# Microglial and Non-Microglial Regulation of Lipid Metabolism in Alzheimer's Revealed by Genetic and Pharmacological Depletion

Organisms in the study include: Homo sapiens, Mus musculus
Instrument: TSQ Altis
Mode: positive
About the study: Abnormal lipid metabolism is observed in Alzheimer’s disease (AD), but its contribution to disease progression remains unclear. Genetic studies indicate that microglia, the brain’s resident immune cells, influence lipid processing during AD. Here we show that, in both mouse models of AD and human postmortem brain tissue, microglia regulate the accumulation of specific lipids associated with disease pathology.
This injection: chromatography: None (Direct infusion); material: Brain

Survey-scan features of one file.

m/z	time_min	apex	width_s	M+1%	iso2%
951.7	6.63	4.6e5	24	-	-
868.1	6.65	5.0e5	19	-	-
734.5	6.66	5.7e5	9	-	-
617.3	6.67	7.5e5	45	-	-
654.1	6.67	6.7e5	11	-	-
618.8	6.69	5.8e5	20	-	-
838.2	6.69	5.2e5	10	-	-
647.0	6.69	5.2e5	5	-	-
607.5	6.69	4.6e5	9	-	-
708.7	6.69	4.6e5	10	-	-
601.0	6.70	5.8e5	6	-	-
717.0	6.70	4.9e5	8	-	-
613.7	6.70	4.8e5	7	-	-
747.4	6.71	5.4e5	62	-	-
833.0	6.71	5.2e5	19	-	-
759.0	6.73	5.2e5	8	-	-
898.9	6.73	4.8e5	5	-	-
743.6	6.75	8.0e5	10	-	-
641.5	6.77	9.1e5	22	-	-
805.3	6.77	5.5e5	7	-	-
773.5	6.77	5.3e5	25	-	-
858.4	6.77	5.0e5	18	-	-
636.7	6.77	4.7e5	11	-	-
647.1	6.78	6.3e5	4	-	-
778.0	6.79	5.4e5	11	-	-
645.2	6.79	5.0e5	15	-	-
637.5	6.79	4.7e5	4	-	-
688.0	6.79	4.6e5	14	-	-
828.1	6.81	6.6e5	6	-	-
827.2	6.81	5.7e5	14	-	-
750.8	6.82	4.6e5	10	-	-
623.5	6.83	4.8e5	12	-	-
702.1	6.85	4.8e5	9	-	-
891.4	6.86	7.4e5	5	-	-
748.7	6.86	4.8e5	34	-	-
780.3	6.87	9.6e5	10	-	-
719.6	6.87	6.3e5	12	-	-
832.3	6.87	4.8e5	10	-	-
908.8	6.91	5.0e5	4	-	-
614.5	6.94	4.9e5	7	-	-
